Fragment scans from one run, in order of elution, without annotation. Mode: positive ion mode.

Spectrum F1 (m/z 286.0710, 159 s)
peaks = {69.0341: 3994, 73.0290: 2451, 85.0289: 10000, 97.0288: 3916, 127.0391: 4197, 128.0231: 2742, 158.9964: 2478, 174.0179: 6836, 205.0019: 2676, 248.9916: 3777}

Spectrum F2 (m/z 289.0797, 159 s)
peaks = {69.0341: 4365, 85.0289: 10000, 90.0554: 7285, 97.0288: 4192, 126.0551: 6069, 127.0391: 4880, 161.0921: 7583, 174.0179: 5049, 175.1190: 4600, 229.1544: 4299}

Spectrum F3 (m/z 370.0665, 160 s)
peaks = {73.0291: 4954, 85.0290: 4609, 97.0289: 3489, 127.0391: 3259, 136.0618: 4033, 155.0284: 3362, 182.0334: 4404, 191.0388: 10000, 200.0442: 6006, 261.0283: 2815}

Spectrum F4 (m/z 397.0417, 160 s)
peaks = {110.0717: 4790, 156.0768: 6514, 169.0346: 7808, 187.0448: 10000, 189.0427: 3899, 199.0185: 5439, 228.0573: 4951, 231.0344: 5181, 275.0244: 8818, 276.0260: 5371}

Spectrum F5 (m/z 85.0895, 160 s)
peaks = {53.0030: 1064, 55.0187: 940, 56.0502: 4773, 56.9655: 5266, 57.0342: 4395, 67.0550: 945, 68.9978: 9592, 69.0342: 7519, 71.9525: 10000, 83.0498: 1614}

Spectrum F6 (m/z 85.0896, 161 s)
peaks = {53.0029: 1016, 56.0502: 3589, 56.9655: 6027, 57.0342: 3940, 67.0549: 762, 68.0501: 765, 68.9978: 9009, 69.0341: 7342, 71.9525: 10000, 83.0497: 1210}

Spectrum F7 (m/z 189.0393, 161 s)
peaks = {98.0128: 4963, 101.9971: 3398, 111.0023: 10000, 120.0076: 4917, 126.0916: 3667, 128.0707: 4604, 134.0050: 3999, 142.0863: 5874, 146.0812: 7300, 158.9963: 3359}

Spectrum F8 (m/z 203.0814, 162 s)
peaks = {85.0290: 1658, 87.0446: 1639, 126.0162: 2159, 135.0213: 2104, 140.0028: 2460, 149.0081: 10000, 149.0229: 3037, 151.0056: 2334, 158.0136: 3816, 160.0109: 2006}

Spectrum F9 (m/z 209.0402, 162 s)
peaks = {129.0184: 5298, 138.0549: 814, 139.0027: 1138, 147.0290: 2073, 156.9971: 1063, 157.0132: 2411, 165.0141: 993, 175.0238: 1129, 181.0359: 1373, 190.9931: 10000}

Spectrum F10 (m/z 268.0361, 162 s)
peaks = {59.0319: 2209, 61.0111: 2008, 73.0474: 4214, 75.0267: 4666, 77.0423: 5259, 91.0579: 10000, 93.0371: 7310, 105.0734: 4329, 119.0888: 1976, 136.0759: 3357}

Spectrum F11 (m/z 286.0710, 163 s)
peaks = {69.0342: 4241, 73.0290: 2512, 85.0290: 10000, 97.0289: 3784, 127.0391: 4292, 128.0231: 3489, 158.9964: 2710, 174.0179: 6968, 183.0231: 2849, 248.9916: 3704}

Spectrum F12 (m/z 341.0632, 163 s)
peaks = {69.0343: 2340, 85.0290: 10000, 91.0394: 3899, 97.0289: 9189, 110.0717: 2487, 122.0237: 2952, 127.0393: 5859, 136.0618: 7607, 145.0495: 3296, 178.0489: 4080}

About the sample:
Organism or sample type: Glycine max
Instrument: Q Exactive
Method: positive ion mode, Q Exactive, MS2
Study: Glycine max (soybean)-MS2
